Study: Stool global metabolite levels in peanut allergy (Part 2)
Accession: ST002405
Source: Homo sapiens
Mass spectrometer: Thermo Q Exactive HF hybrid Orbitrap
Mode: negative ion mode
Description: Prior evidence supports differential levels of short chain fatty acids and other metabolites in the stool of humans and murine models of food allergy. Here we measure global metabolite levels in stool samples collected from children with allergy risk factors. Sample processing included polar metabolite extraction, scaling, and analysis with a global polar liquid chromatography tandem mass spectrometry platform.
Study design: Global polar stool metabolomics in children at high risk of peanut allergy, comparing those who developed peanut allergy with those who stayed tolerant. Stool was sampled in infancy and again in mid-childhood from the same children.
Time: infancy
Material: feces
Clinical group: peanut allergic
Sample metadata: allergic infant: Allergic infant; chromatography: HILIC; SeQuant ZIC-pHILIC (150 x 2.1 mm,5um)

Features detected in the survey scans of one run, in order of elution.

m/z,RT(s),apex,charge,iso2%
156.0297,734,7.5e4,-,-
143.0344,734,5.9e4,-,-
115.0392,735,1.1e5,-,-
232.0457,735,9.7e4,-,-
360.1411,735,6.2e4,-,-
390.1043,735,6.2e4,-,-
259.0127,735,5.4e4,-,-
354.1309,737,1.6e5,-,-
124.0066,737,1.3e5,-,-
94.9632,737,4.9e4,-,-
98.0238,737,4.7e4,-,-
260.0234,737,4.6e4,-,-
193.0347,738,1.8e5,-,-
126.0164,738,1.4e5,-,-
95.9793,738,1.0e5,-,-
96.9688,738,6.7e4,-,-
160.0329,738,5.2e4,-,-
134.9603,738,4.7e4,-,-
131.0817,739,3.0e5,-,-
144.0659,739,2.0e5,-,-
146.0453,739,1.7e5,-,-
101.0598,739,1.2e5,-,-
118.0498,739,1.0e5,-,-
230.0493,739,7.2e4,-,-
164.0711,739,6.3e4,-,-
100.0394,739,4.9e4,-,-
117.2954,739,4.3e4,-,-
87.0076,741,2.8e5,-,-
259.0571,741,1.7e5,-,-
228.0360,741,1.6e5,-,-
121.0285,741,1.4e5,-,-
133.0863,741,1.3e5,-,-
357.1040,741,1.2e5,-,-
196.0696,741,8.5e4,-,-
122.0238,741,7.5e4,-,-
251.0035,741,7.5e4,-,-
123.9010,741,5.8e4,-,-
157.0134,741,5.5e4,-,-
89.0078,741,5.0e4,-,-
473.1502,741,4.8e4,-,-
131.0890,741,4.7e4,-,-
243.0981,742,2.3e5,-,-
114.0187,742,1.5e5,-,-
334.1254,742,1.3e5,-,-
96.9687,742,7.7e4,-,-
156.9985,742,6.7e4,-,-
91.0389,742,5.7e4,-,-
73.0170,742,5.3e4,-,-
131.0706,742,4.7e4,-,-
533.2099,742,4.6e4,-,-
121.0264,743,2.1e5,-,-
103.0390,743,2.1e5,-,-
116.7184,743,2.0e5,-,-
117.3193,743,2.0e5,-,-
164.5429,743,1.5e5,-,-
111.0190,743,1.4e5,-,-
115.0756,743,1.4e5,-,-
126.0165,743,1.3e5,-,-
166.0138,743,1.3e5,-,-
144.0659,743,1.1e5,-,-
264.0723,743,1.0e5,-,-
118.0499,743,1.0e5,-,-
119.0338,743,8.5e4,-,-
480.1836,743,7.9e4,-,-
113.0236,743,7.3e4,-,-
169.0111,743,6.9e4,-,-
257.1251,743,6.0e4,-,-
146.6068,743,5.8e4,-,-
246.1456,743,5.6e4,-,-
142.5295,743,5.4e4,-,-
303.1676,743,4.7e4,-,-
172.0243,743,4.6e4,-,-
121.7883,743,4.4e4,-,-
139.0005,745,2.0e5,-,-
286.0679,745,1.2e5,-,-
112.0394,745,9.4e4,-,-
403.1351,745,8.6e4,-,-
317.1097,745,7.5e4,-,-
147.4529,745,6.4e4,-,-
489.1458,745,6.1e4,-,-
501.1457,745,5.6e4,-,-
172.9761,745,5.4e4,-,-
74.9896,745,4.8e4,-,-
124.0007,745,4.5e4,-,-
432.1251,745,4.2e4,-,-
343.1621,746,3.7e5,-,-
295.0669,746,1.9e5,-,-
270.1570,746,1.6e5,-,-
74.0317,746,5.4e4,-,-
90.0266,746,4.8e4,-,-
97.0284,746,4.3e4,-,-
103.9981,746,4.2e4,-,-
98.0238,748,6.2e4,-,-
134.9604,748,6.0e4,-,-
80.0107,748,5.9e4,-,-
116.7421,748,5.1e4,-,-
201.0011,748,4.6e4,-,-
144.0661,749,6.6e4,-,-
190.9713,749,5.8e4,-,-
112.9870,749,5.0e4,-,-
260.0887,750,9.8e4,-,-
190.0172,750,6.5e4,-,-
344.1656,750,6.1e4,-,-
304.1149,750,5.8e4,-,-
244.1410,750,5.1e4,-,-
290.0884,750,4.2e4,-,-
217.0461,751,2.0e5,-,-
203.0668,751,1.5e5,-,-
300.0834,751,1.4e5,1,-
166.0140,751,1.3e5,-,-
171.0406,751,1.0e5,-,-
515.1250,751,5.4e4,-,-
179.0557,751,5.2e4,-,-
306.0828,751,4.7e4,-,-
113.0237,751,4.5e4,-,-
395.1302,751,4.3e4,-,-
103.0391,753,1.2e5,-,-
274.1044,753,9.6e4,-,-
89.0385,753,4.8e4,-,-
146.0566,753,4.4e4,-,-
94.9962,753,4.2e4,-,-
122.0239,754,3.2e5,-,-
296.0886,754,2.7e5,1,-
85.0284,754,2.3e5,-,-
216.1349,754,2.1e5,1,-
146.9959,754,1.1e5,-,-
332.1096,754,7.7e4,-,-
128.0346,754,6.3e4,-,-
373.1003,754,5.7e4,1,-
129.0550,754,5.0e4,-,-
189.0397,754,4.9e4,-,-
74.9897,754,4.8e4,-,-
164.0559,754,4.6e4,-,-
190.0176,754,4.5e4,-,-
290.0994,755,2.4e5,1,-
218.0125,755,1.3e5,-,-
111.0190,755,9.8e4,-,-
171.1385,755,6.0e4,-,-
308.0984,755,4.5e4,-,-
268.0859,757,7.7e4,-,-
922.8618,757,5.5e4,2,-
256.1300,758,2.9e5,1,-
121.0286,758,1.5e5,-,-
229.0827,758,1.1e5,-,-
74.9927,759,2.5e5,-,-
419.1309,760,8.1e4,1,-
204.0510,762,7.9e4,-,-
226.0466,762,5.8e4,-,-
118.0501,763,1.2e5,-,-
243.0622,764,3.2e5,1,-
170.0566,764,2.9e5,1,-
174.0406,764,1.2e5,-,-
96.9687,764,8.7e4,-,-
257.0778,764,7.7e4,-,-
131.0343,764,5.3e4,-,-
233.0776,765,2.4e5,-,-
284.1364,765,1.3e5,1,-
343.1243,765,1.1e5,1,-
228.0621,765,6.2e4,-,-
115.0756,767,1.5e5,-,-
133.0863,767,1.3e5,-,-
330.0942,767,1.3e5,1,-
171.1386,767,5.9e4,-,-
151.0394,767,4.6e4,-,-
359.0618,768,6.6e4,1,-
229.0464,769,1.8e5,1,-
161.0086,769,1.6e5,-,-
405.1149,769,1.5e5,1,-
270.1208,769,1.2e5,1,-
91.0389,769,5.3e4,-,-
276.0724,769,4.5e4,-,-
92.0205,769,4.4e4,-,-
74.9927,771,2.6e5,-,-
424.1475,771,1.1e5,1,-
178.0714,771,5.2e4,-,-
370.1731,772,3.3e5,1,-
255.9953,772,1.3e5,1,10
239.0164,773,2.9e5,-,-
103.0213,773,1.0e5,-,-
243.0622,775,2.4e5,-,-
257.0779,775,5.4e4,-,-
90.0267,775,4.7e4,-,-
159.0294,775,4.6e4,-,-
74.9927,777,2.7e5,-,-
193.0348,777,2.5e5,-,-
276.0834,777,1.9e5,1,-
247.0305,777,1.4e5,-,-
166.0537,777,7.0e4,-,-
566.1573,777,5.6e4,-,-
101.0598,779,1.5e5,1,-
371.1570,779,1.2e5,1,-
219.0618,779,1.0e5,-,-
455.1416,779,8.6e4,1,-
246.0728,779,7.8e4,-,-
273.9519,780,1.6e5,-,-
473.1522,780,1.2e5,1,-
102.9833,780,1.2e5,-,-
584.1848,780,8.3e4,1,-
291.5882,780,7.2e4,2,-
95.9790,780,6.4e4,-,-
119.0341,781,4.3e4,-,-
163.0241,783,2.7e5,-,-
132.9852,783,2.7e5,-,-
236.0721,783,6.8e4,2,-
103.0212,783,6.7e4,-,-
71.0127,783,5.0e4,-,-
313.1513,784,6.6e4,1,-
131.0344,785,4.5e4,-,-
232.1300,787,1.1e5,-,-
381.1147,787,5.3e4,1,-
287.1361,787,4.5e4,-,-
303.0943,787,4.4e4,-,-
346.0890,787,4.3e4,-,-
383.1191,788,8.1e4,-,-
299.1356,788,6.5e4,-,-
91.0388,788,5.7e4,-,-
485.1503,788,4.9e4,-,-
115.0254,790,5.1e4,-,-
134.0452,790,4.8e4,-,-
71.0127,791,1.2e5,-,-
483.1827,791,1.1e5,1,-
190.0351,791,9.6e4,-,-
126.0165,791,7.9e4,-,-
103.0390,791,7.3e4,-,-
289.0177,791,7.1e4,-,-
134.9603,791,6.4e4,-,-
525.1436,791,6.1e4,-,-
275.0211,791,4.7e4,-,-
132.6499,792,1.4e5,-,-
154.9953,792,1.1e5,-,-
166.0536,792,7.3e4,-,-
267.0354,792,6.6e4,-,-
132.0297,792,5.9e4,-,-
119.0341,792,5.0e4,-,-
628.2216,792,4.4e4,-,-
129.0913,792,4.4e4,-,-
637.1830,793,1.1e5,-,-
317.0987,793,9.3e4,1,-
151.0394,793,8.2e4,-,-
128.0345,793,7.6e4,-,-
90.0266,793,6.5e4,-,-
166.9564,793,6.1e4,-,-
91.0388,793,6.1e4,-,-
129.0550,793,5.4e4,-,-
388.1835,793,5.0e4,-,-
80.9640,793,4.4e4,-,-
94.9960,793,4.3e4,-,-
469.1673,795,1.5e5,1,-
171.1384,795,1.0e5,-,-
260.1249,795,8.3e4,-,-
230.1253,795,8.0e4,-,-
164.0709,795,7.3e4,-,-
243.0506,796,9.4e4,-,-
118.0501,796,6.3e4,-,-
89.0080,796,5.8e4,-,-
98.0237,796,5.6e4,-,-
129.0914,797,5.2e4,-,-
129.0545,800,5.6e4,-,-
119.0341,800,5.1e4,-,-
143.1071,801,2.0e5,1,-
126.0164,801,1.5e5,-,-
132.0296,801,5.5e4,-,-
74.9897,801,5.4e4,-,-
75.0440,801,4.9e4,-,-
333.1049,801,4.4e4,-,-
165.0403,801,4.3e4,-,-
485.1999,802,8.1e4,1,-
140.9648,802,6.1e4,-,-
132.9865,803,1.7e5,-,-
118.0501,803,5.1e4,-,-
345.0937,805,2.8e5,1,-
172.0426,805,6.9e4,-,-
151.0395,805,4.5e4,-,-
343.1620,806,8.3e4,1,-
263.0520,806,6.7e4,1,-
217.1189,808,6.4e4,-,-
89.0386,808,5.4e4,-,-
274.1408,811,1.1e5,1,-
245.1253,811,6.5e4,-,-
191.0193,812,1.7e5,1,-
103.0391,813,6.8e4,-,-
473.1520,813,4.2e4,1,-
122.9669,815,4.6e4,-,-
421.0659,816,6.2e4,1,-
152.9857,816,5.2e4,-,-
102.0550,817,2.9e5,-,-
182.9964,817,1.0e5,-,-
90.0267,817,5.1e4,-,-
241.9797,818,1.6e5,1,8
101.0598,820,1.9e5,-,-
95.9792,822,7.1e4,-,-
104.0344,824,8.8e4,-,-
319.0605,825,1.1e5,1,-
103.0391,825,7.4e4,-,-
132.0296,825,5.2e4,-,-
231.9411,826,3.6e5,1,8
317.1465,826,1.4e5,1,-
213.9846,826,8.1e4,-,-
164.0711,826,6.5e4,1,-
115.0756,827,1.6e5,-,-
293.1353,827,7.1e4,-,-
213.0071,829,6.2e4,-,-
372.1049,830,3.4e5,1,-
332.1100,830,1.6e5,1,-
185.5484,830,1.2e5,-,-
92.0206,830,5.5e4,-,-
285.1317,830,4.6e4,-,-
140.9649,831,6.2e4,-,-
101.0234,833,9.4e4,-,-
147.0292,833,8.7e4,-,-
257.0778,833,5.7e4,-,-
174.0402,833,5.3e4,-,-
131.0344,833,4.2e4,-,-
353.0725,837,2.1e5,1,-
375.1046,837,4.4e4,-,-
318.0942,838,5.0e4,1,-
389.1316,839,9.0e4,1,-
111.0191,843,1.0e5,-,-
119.0342,843,5.0e4,-,-
89.0082,844,4.8e4,-,-
129.0549,844,4.5e4,-,-
145.0974,846,6.4e4,-,-
92.0206,846,6.0e4,-,-
129.0550,846,4.6e4,-,-
261.0729,847,2.4e5,1,-
245.1254,847,2.4e5,1,-
173.1038,847,1.4e5,-,-
357.1392,847,8.1e4,1,-
96.9764,847,4.3e4,-,-
243.0621,849,5.7e4,-,-
267.1074,850,5.2e4,-,-
809.2567,851,1.4e5,1,13
304.0677,851,5.9e4,1,-
95.9791,853,8.0e4,-,-
230.9966,854,1.7e5,1,-
134.9605,854,5.9e4,-,-
203.0557,854,4.4e4,-,-
231.1096,855,1.6e5,1,6
647.2044,855,1.4e5,1,-
187.0538,855,1.0e5,2,-
149.0085,855,8.8e4,-,-
229.0351,855,5.0e4,-,-
643.3160,855,4.4e4,1,-
133.0862,856,1.6e5,-,-
118.0500,856,4.5e4,-,-
307.0565,858,7.8e4,-,-
89.0387,858,5.3e4,-,-
89.0085,858,4.4e4,-,-
101.0234,859,1.4e5,-,-
758.7746,859,7.2e4,2,-
247.0571,859,6.5e4,-,-
115.0392,859,4.6e4,-,-
75.0440,859,4.5e4,-,-
329.1329,861,2.3e5,1,-
239.1011,861,1.4e5,1,-
329.1203,861,8.7e4,1,-
292.0494,861,5.2e4,-,-
128.0345,861,4.5e4,-,-
121.0287,862,1.9e5,-,-
307.0526,862,1.2e5,1,-
348.1046,862,1.0e5,1,-
134.9604,862,6.9e4,-,-
151.0395,862,6.2e4,-,-
259.1298,862,6.1e4,-,-
637.2914,862,5.5e4,1,-
371.1572,864,1.2e5,1,-
93.0003,864,5.2e4,-,-
75.0076,864,4.2e4,-,-
91.0389,865,7.1e4,-,-
128.0345,867,5.4e4,-,-
307.2516,867,4.7e4,-,-
236.0232,868,5.4e4,-,-
98.0236,868,5.3e4,-,-
119.0341,871,4.3e4,-,-
115.0755,872,1.6e5,-,-
189.0876,872,7.2e4,-,-
303.1311,874,1.1e5,1,-
134.9604,875,6.2e4,-,-
140.9649,875,4.3e4,-,-
268.1153,878,6.0e4,-,-
275.0884,879,5.6e4,1,-
119.0340,879,4.4e4,-,-
89.0389,879,4.4e4,-,-
122.9668,879,4.3e4,-,-
126.0165,880,9.0e4,-,-
827.2672,882,2.1e5,1,12
156.9425,882,5.4e4,-,-
89.0084,882,4.7e4,-,-
123.9014,884,5.0e4,-,-
372.1048,885,2.0e5,1,-
185.5483,885,9.1e4,2,-
89.0384,885,5.2e4,-,-
259.0128,890,1.1e5,-,-
98.9550,890,5.0e4,-,-
115.0392,890,4.5e4,-,-
261.0728,891,6.9e4,-,-
89.0389,891,4.8e4,-,-
214.9685,894,6.4e4,-,-
304.0673,895,2.5e5,1,-
96.9758,895,1.5e5,-,-
